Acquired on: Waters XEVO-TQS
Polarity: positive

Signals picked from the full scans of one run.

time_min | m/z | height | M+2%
6.30 | 612.740 | 1.3e8 | -
6.30 | 567.990 | 1.3e8 | -
6.30 | 568.502 | 1.3e8 | -
6.30 | 568.438 | 1.3e8 | -
6.30 | 568.374 | 1.3e8 | -
6.30 | 568.310 | 1.3e8 | -
6.30 | 568.246 | 1.3e8 | -
6.30 | 568.182 | 1.3e8 | -
6.30 | 568.118 | 1.3e8 | -
6.30 | 568.054 | 1.3e8 | -
6.30 | 656.338 | 1.3e8 | -
6.30 | 656.274 | 1.3e8 | -
6.30 | 656.210 | 1.3e8 | -
6.30 | 656.146 | 1.3e8 | -
6.30 | 656.082 | 1.3e8 | -
6.30 | 656.018 | 1.3e8 | -
6.30 | 655.954 | 1.3e8 | -
6.30 | 655.890 | 1.3e8 | -
6.30 | 655.826 | 1.3e8 | -
6.30 | 655.762 | 1.3e8 | -
6.30 | 656.402 | 1.3e8 | -
6.30 | 657.554 | 1.3e8 | -
6.30 | 657.490 | 1.3e8 | -
6.30 | 657.426 | 1.3e8 | -
6.30 | 657.362 | 1.3e8 | -
6.30 | 657.298 | 1.3e8 | -
6.30 | 657.234 | 1.3e8 | -
6.30 | 657.170 | 1.3e8 | -
6.30 | 656.466 | 1.3e8 | -
6.30 | 657.106 | 1.3e8 | -
6.30 | 657.042 | 1.3e8 | -
6.30 | 656.978 | 1.3e8 | -
6.30 | 656.914 | 1.3e8 | -
6.30 | 656.850 | 1.3e8 | -
6.30 | 656.786 | 1.3e8 | -
6.30 | 656.722 | 1.3e8 | -
6.30 | 656.658 | 1.3e8 | -
6.30 | 656.594 | 1.3e8 | -
6.30 | 656.530 | 1.3e8 | -
6.30 | 447.626 | 1.3e8 | -
6.30 | 447.562 | 1.3e8 | -
6.30 | 447.498 | 1.3e8 | -
6.30 | 447.370 | 1.3e8 | -
6.30 | 447.306 | 1.3e8 | -
6.30 | 447.242 | 1.3e8 | -
6.30 | 447.178 | 1.3e8 | -
6.30 | 469.266 | 1.3e8 | -
6.30 | 469.587 | 1.3e8 | -
6.30 | 469.459 | 1.3e8 | -
6.30 | 469.395 | 1.3e8 | -
6.30 | 469.330 | 1.3e8 | -
6.30 | 789.241 | 1.3e8 | -
6.30 | 789.177 | 1.3e8 | -
6.30 | 789.113 | 1.3e8 | -
6.30 | 789.049 | 1.3e8 | -
6.30 | 788.985 | 1.3e8 | -
6.30 | 788.921 | 1.3e8 | -
6.30 | 788.857 | 1.3e8 | -
6.30 | 788.793 | 1.3e8 | -
6.30 | 788.729 | 1.3e8 | -
6.30 | 788.665 | 1.3e8 | -
6.30 | 789.305 | 1.3e8 | -
6.30 | 787.897 | 1.3e8 | -
6.30 | 833.350 | 1.3e8 | -
6.30 | 833.286 | 1.3e8 | -
6.30 | 833.158 | 1.3e8 | -
6.30 | 833.222 | 1.3e8 | -
6.30 | 743.916 | 1.3e8 | -
6.30 | 743.852 | 1.3e8 | -
6.30 | 743.980 | 1.3e8 | -
6.30 | 744.044 | 1.3e8 | -
6.30 | 745.517 | 1.3e8 | -
6.30 | 745.453 | 1.3e8 | -
6.30 | 745.389 | 1.3e8 | -
6.30 | 745.325 | 1.3e8 | -
6.30 | 745.261 | 1.3e8 | -
6.30 | 745.197 | 1.3e8 | -
6.30 | 745.133 | 1.3e8 | -
6.30 | 745.069 | 1.3e8 | -
6.30 | 745.005 | 1.3e8 | -
6.30 | 744.941 | 1.3e8 | -
6.30 | 744.877 | 1.3e8 | -
6.30 | 744.813 | 1.3e8 | -
6.30 | 744.749 | 1.3e8 | -
6.30 | 744.685 | 1.3e8 | -
6.30 | 744.557 | 1.3e8 | -
6.30 | 744.493 | 1.3e8 | -
6.30 | 744.300 | 1.3e8 | -
6.30 | 744.172 | 1.3e8 | -
6.30 | 744.108 | 1.3e8 | -
6.30 | 744.621 | 1.3e8 | -
6.30 | 700.832 | 1.3e8 | -
6.30 | 700.768 | 1.3e8 | -
6.30 | 700.704 | 1.3e8 | -
6.30 | 700.640 | 1.3e8 | -
6.30 | 700.576 | 1.3e8 | -
6.30 | 700.512 | 1.3e8 | -
6.30 | 700.448 | 1.3e8 | -
6.30 | 700.384 | 1.3e8 | -
6.30 | 700.319 | 1.3e8 | -
6.30 | 700.255 | 1.3e8 | -
6.30 | 700.191 | 1.3e8 | -
6.30 | 700.127 | 1.3e8 | -
6.30 | 700.063 | 1.3e8 | -
6.30 | 699.999 | 1.3e8 | -
6.30 | 745.581 | 1.3e8 | -
6.30 | 699.935 | 1.3e8 | -
6.30 | 699.807 | 1.3e8 | -
6.30 | 699.871 | 1.3e8 | -
6.30 | 700.896 | 1.3e8 | -
6.30 | 700.960 | 1.3e8 | -
6.30 | 701.600 | 1.3e8 | -
6.30 | 701.536 | 1.3e8 | -
6.30 | 701.472 | 1.3e8 | -
6.30 | 701.408 | 1.3e8 | -
6.30 | 701.344 | 1.3e8 | -
6.30 | 701.280 | 1.3e8 | -
6.30 | 701.216 | 1.3e8 | -
6.30 | 701.152 | 1.3e8 | -
6.30 | 701.088 | 1.3e8 | -
6.30 | 701.024 | 1.3e8 | -
6.30 | 745.645 | 1.3e8 | -
6.37 | 144.824 | 1.3e8 | -
6.41 | 144.632 | 1.3e8 | -
6.44 | 145.336 | 1.3e8 | -
6.44 | 144.504 | 1.3e8 | -
6.64 | 361.319 | 1.3e8 | -
6.64 | 361.255 | 1.3e8 | -
6.64 | 361.191 | 1.3e8 | -
6.64 | 361.127 | 1.3e8 | -
6.64 | 361.063 | 1.3e8 | -
6.64 | 359.142 | 1.3e8 | -
6.64 | 359.078 | 1.3e8 | -
6.64 | 359.014 | 1.3e8 | -
6.64 | 358.886 | 1.3e8 | -
6.64 | 358.822 | 1.3e8 | -
6.64 | 358.758 | 1.3e8 | -
6.64 | 358.694 | 1.3e8 | -
6.64 | 358.630 | 1.3e8 | -
6.64 | 358.566 | 1.3e8 | -
6.64 | 358.502 | 1.3e8 | -
6.64 | 358.374 | 1.3e8 | -
6.64 | 359.206 | 1.3e8 | -
6.64 | 360.999 | 1.3e8 | -
6.64 | 360.935 | 1.3e8 | -
6.64 | 360.871 | 1.3e8 | -
6.64 | 360.807 | 1.3e8 | -
6.64 | 360.743 | 1.3e8 | -
6.64 | 360.679 | 1.3e8 | -
6.64 | 360.615 | 1.3e8 | -
6.64 | 360.550 | 1.3e8 | -
6.64 | 359.270 | 1.3e8 | -
6.64 | 359.526 | 1.3e8 | -
6.64 | 359.462 | 1.3e8 | -
6.64 | 359.398 | 1.3e8 | -
6.64 | 359.334 | 1.3e8 | -
6.64 | 360.230 | 1.3e8 | -
6.64 | 358.950 | 1.3e8 | -
6.68 | 569.014 | 1.3e8 | -
6.68 | 568.950 | 1.3e8 | -
6.68 | 568.566 | 1.3e8 | -
6.68 | 568.246 | 1.3e8 | -
6.68 | 568.182 | 1.3e8 | -
6.68 | 568.054 | 1.3e8 | -
6.68 | 655.058 | 1.3e8 | -
6.68 | 654.994 | 1.3e8 | -
6.68 | 654.930 | 1.3e8 | -
6.68 | 654.802 | 1.3e8 | -
6.68 | 654.738 | 1.3e8 | -
6.68 | 654.674 | 1.3e8 | -
6.68 | 654.866 | 1.3e8 | -
6.68 | 656.978 | 1.3e8 | -
6.68 | 656.850 | 1.3e8 | -
6.68 | 656.786 | 1.3e8 | -
6.68 | 656.722 | 1.3e8 | -
6.68 | 656.594 | 1.3e8 | -
6.68 | 657.042 | 1.3e8 | -
6.68 | 362.919 | 1.3e8 | -
6.68 | 362.791 | 1.3e8 | -
6.68 | 361.639 | 1.3e8 | -
6.68 | 361.575 | 1.3e8 | -
6.68 | 360.294 | 1.3e8 | -
6.68 | 360.166 | 1.3e8 | -
6.68 | 360.102 | 1.3e8 | -
6.68 | 360.038 | 1.3e8 | -
6.68 | 359.974 | 1.3e8 | -
6.68 | 359.910 | 1.3e8 | -
6.68 | 359.846 | 1.3e8 | -
6.68 | 359.782 | 1.3e8 | -
6.68 | 359.718 | 1.3e8 | -
6.68 | 521.574 | 1.3e8 | -
6.68 | 521.510 | 1.3e8 | -
6.68 | 521.445 | 1.3e8 | -
6.75 | 521.318 | 1.3e8 | -
6.75 | 521.253 | 1.3e8 | -
6.75 | 521.189 | 1.3e8 | -
6.75 | 521.125 | 1.3e8 | -
6.75 | 521.061 | 1.3e8 | -
6.75 | 520.997 | 1.3e8 | -
6.75 | 520.933 | 1.3e8 | -
6.75 | 520.869 | 1.3e8 | -
6.75 | 520.805 | 1.3e8 | -
6.75 | 519.781 | 1.3e8 | -
6.75 | 519.717 | 1.3e8 | -
6.75 | 521.381 | 1.3e8 | -
6.78 | 359.654 | 1.3e8 | -
6.98 | 543.917 | 1.3e8 | -
6.98 | 543.725 | 1.3e8 | -
6.98 | 543.533 | 1.3e8 | -
6.98 | 543.469 | 1.3e8 | -
6.98 | 543.405 | 1.3e8 | -
6.98 | 543.341 | 1.3e8 | -
6.98 | 521.894 | 1.3e8 | -
6.98 | 521.830 | 1.3e8 | -
6.98 | 521.766 | 1.3e8 | -
6.98 | 521.702 | 1.3e8 | -
6.98 | 521.638 | 1.3e8 | -
6.98 | 521.574 | 1.3e8 | -
6.98 | 521.510 | 1.3e8 | -
6.98 | 521.445 | 1.3e8 | -
6.98 | 521.381 | 1.3e8 | -
6.98 | 521.318 | 1.3e8 | -
6.98 | 521.253 | 1.3e8 | -
6.98 | 499.614 | 1.3e8 | -
6.98 | 499.550 | 1.3e8 | -
6.98 | 496.284 | 1.3e8 | -
6.98 | 496.220 | 1.3e8 | -
6.98 | 496.156 | 1.3e8 | -
6.98 | 496.092 | 1.3e8 | -
6.98 | 496.028 | 1.3e8 | -
6.98 | 495.964 | 1.3e8 | -
6.98 | 495.900 | 1.3e8 | -
6.98 | 495.836 | 1.3e8 | -
6.98 | 495.772 | 1.3e8 | -
6.98 | 495.708 | 1.3e8 | -
6.98 | 499.486 | 1.3e8 | -
6.98 | 496.348 | 1.3e8 | -
6.98 | 499.422 | 1.3e8 | -
6.98 | 499.358 | 1.3e8 | -
6.98 | 499.294 | 1.3e8 | -
6.98 | 499.230 | 1.3e8 | -
6.98 | 499.166 | 1.3e8 | -
6.98 | 498.013 | 1.3e8 | -
6.98 | 497.949 | 1.3e8 | -
6.98 | 497.885 | 1.3e8 | -
6.98 | 497.821 | 1.3e8 | -
6.98 | 497.757 | 1.3e8 | -
6.98 | 497.693 | 1.3e8 | -
6.98 | 497.629 | 1.3e8 | -
6.98 | 497.565 | 1.3e8 | -
6.98 | 497.501 | 1.3e8 | -
6.98 | 496.412 | 1.3e8 | -
6.98 | 497.437 | 1.3e8 | -
6.98 | 497.309 | 1.3e8 | -
6.98 | 497.245 | 1.3e8 | -
6.98 | 497.181 | 1.3e8 | -
6.98 | 497.117 | 1.3e8 | -
6.98 | 497.053 | 1.3e8 | -
6.98 | 496.989 | 1.3e8 | -
6.98 | 496.925 | 1.3e8 | -
6.98 | 496.861 | 1.3e8 | -
6.98 | 496.797 | 1.3e8 | -
6.98 | 496.733 | 1.3e8 | -
6.98 | 496.669 | 1.3e8 | -
6.98 | 496.605 | 1.3e8 | -
6.98 | 496.541 | 1.3e8 | -
6.98 | 496.477 | 1.3e8 | -
6.98 | 497.373 | 1.3e8 | -
7.02 | 805.694 | 1.3e8 | -
7.02 | 805.630 | 1.3e8 | -
7.02 | 805.566 | 1.3e8 | -
7.02 | 805.502 | 1.3e8 | -
7.02 | 805.438 | 1.3e8 | -
7.02 | 803.838 | 1.3e8 | -
7.02 | 849.546 | 1.3e8 | -
7.02 | 849.482 | 1.3e8 | -
7.02 | 847.946 | 1.3e8 | -
7.02 | 847.882 | 1.3e8 | -
7.02 | 717.605 | 1.3e8 | -
7.02 | 717.541 | 1.3e8 | -
7.02 | 717.477 | 1.3e8 | -
7.02 | 717.413 | 1.3e8 | -
7.02 | 717.349 | 1.3e8 | -
7.02 | 717.285 | 1.3e8 | -
7.02 | 717.220 | 1.3e8 | -
7.02 | 717.156 | 1.3e8 | -
7.02 | 717.093 | 1.3e8 | -
7.02 | 716.580 | 1.3e8 | -
7.02 | 716.004 | 1.3e8 | -
7.02 | 715.940 | 1.3e8 | -
7.02 | 715.876 | 1.3e8 | -
7.02 | 715.812 | 1.3e8 | -
7.02 | 716.516 | 1.3e8 | -
7.02 | 761.522 | 1.3e8 | -
7.02 | 761.457 | 1.3e8 | -
7.02 | 761.393 | 1.3e8 | -
7.02 | 761.329 | 1.3e8 | -
7.02 | 761.265 | 1.3e8 | -
7.02 | 761.201 | 1.3e8 | -
7.02 | 761.137 | 1.3e8 | -
7.02 | 761.073 | 1.3e8 | -
7.02 | 761.009 | 1.3e8 | -
7.02 | 760.945 | 1.3e8 | -
7.02 | 760.881 | 1.3e8 | -
7.02 | 760.817 | 1.3e8 | -
7.02 | 760.753 | 1.3e8 | -
7.02 | 760.689 | 1.3e8 | -
7.02 | 760.625 | 1.3e8 | -
7.02 | 760.497 | 1.3e8 | -
7.02 | 760.433 | 1.3e8 | -
7.02 | 760.369 | 1.3e8 | -
7.02 | 760.305 | 1.3e8 | -
7.02 | 760.241 | 1.3e8 | -
7.02 | 760.177 | 1.3e8 | -
7.02 | 760.113 | 1.3e8 | -
7.02 | 760.561 | 1.3e8 | -
7.02 | 849.610 | 1.3e8 | -
7.05 | 584.827 | 1.3e8 | -
7.05 | 584.763 | 1.3e8 | -
7.05 | 584.699 | 1.3e8 | -
7.05 | 584.635 | 1.3e8 | -
7.05 | 584.571 | 1.3e8 | -
7.05 | 584.507 | 1.3e8 | -
7.05 | 584.443 | 1.3e8 | -
7.05 | 584.379 | 1.3e8 | -
7.05 | 584.315 | 1.3e8 | -
7.05 | 584.251 | 1.3e8 | -
7.05 | 584.187 | 1.3e8 | -
7.05 | 584.123 | 1.3e8 | -
7.05 | 584.059 | 1.3e8 | -
7.05 | 583.995 | 1.3e8 | -
7.05 | 583.931 | 1.3e8 | -
7.05 | 583.867 | 1.3e8 | -
7.05 | 583.803 | 1.3e8 | -
7.05 | 672.215 | 1.3e8 | -
7.05 | 672.151 | 1.3e8 | -
7.05 | 672.087 | 1.3e8 | -
7.05 | 672.023 | 1.3e8 | -
7.05 | 671.959 | 1.3e8 | -
7.05 | 671.895 | 1.3e8 | -
7.05 | 671.831 | 1.3e8 | -
7.05 | 627.785 | 1.3e8 | -
7.05 | 629.258 | 1.3e8 | -
7.05 | 629.194 | 1.3e8 | -
7.05 | 629.129 | 1.3e8 | -
7.05 | 629.066 | 1.3e8 | -
7.05 | 672.279 | 1.3e8 | -
7.05 | 672.343 | 1.3e8 | -
7.05 | 673.239 | 1.3e8 | -
7.05 | 673.047 | 1.3e8 | -
7.05 | 672.983 | 1.3e8 | -
7.05 | 672.919 | 1.3e8 | -
7.05 | 672.855 | 1.3e8 | -
7.05 | 672.791 | 1.3e8 | -
7.05 | 672.727 | 1.3e8 | -
7.05 | 672.663 | 1.3e8 | -
7.05 | 672.599 | 1.3e8 | -
7.05 | 672.535 | 1.3e8 | -
7.05 | 672.471 | 1.3e8 | -
7.05 | 672.407 | 1.3e8 | -
7.05 | 761.585 | 1.3e8 | -
7.09 | 522.982 | 1.3e8 | -
7.09 | 522.918 | 1.3e8 | -
7.09 | 522.854 | 1.3e8 | -
7.09 | 522.726 | 1.3e8 | -
7.09 | 522.662 | 1.3e8 | -
7.09 | 522.598 | 1.3e8 | -
7.09 | 144.952 | 1.3e8 | -
7.09 | 145.016 | 1.3e8 | -
7.09 | 144.824 | 1.3e8 | -
7.12 | 522.086 | 1.3e8 | -
7.12 | 522.022 | 1.3e8 | -
7.12 | 521.958 | 1.3e8 | -
7.12 | 522.150 | 1.3e8 | -
7.12 | 522.214 | 1.3e8 | -
7.12 | 522.470 | 1.3e8 | -
7.12 | 522.406 | 1.3e8 | -
7.12 | 522.342 | 1.3e8 | -
7.12 | 522.278 | 1.3e8 | -
7.12 | 144.888 | 1.3e8 | -
7.22 | 761.585 | 1.3e8 | -
7.22 | 761.522 | 1.3e8 | -
7.26 | 251.507 | 1.3e8 | -
7.26 | 634.635 | 1.3e8 | -
7.26 | 634.571 | 1.3e8 | -
7.26 | 634.507 | 1.3e8 | -
7.26 | 634.443 | 1.3e8 | -
7.26 | 634.379 | 1.3e8 | -
7.26 | 634.315 | 1.3e8 | -
7.26 | 634.251 | 1.3e8 | -
7.26 | 634.187 | 1.3e8 | -
7.26 | 634.123 | 1.3e8 | -
7.26 | 363.048 | 1.3e8 | -
7.26 | 362.984 | 1.3e8 | -
7.26 | 362.727 | 1.3e8 | -
7.26 | 362.663 | 1.3e8 | -
7.26 | 362.599 | 1.3e8 | -
7.26 | 362.535 | 1.3e8 | -
7.26 | 362.407 | 1.3e8 | -
7.26 | 362.343 | 1.3e8 | -
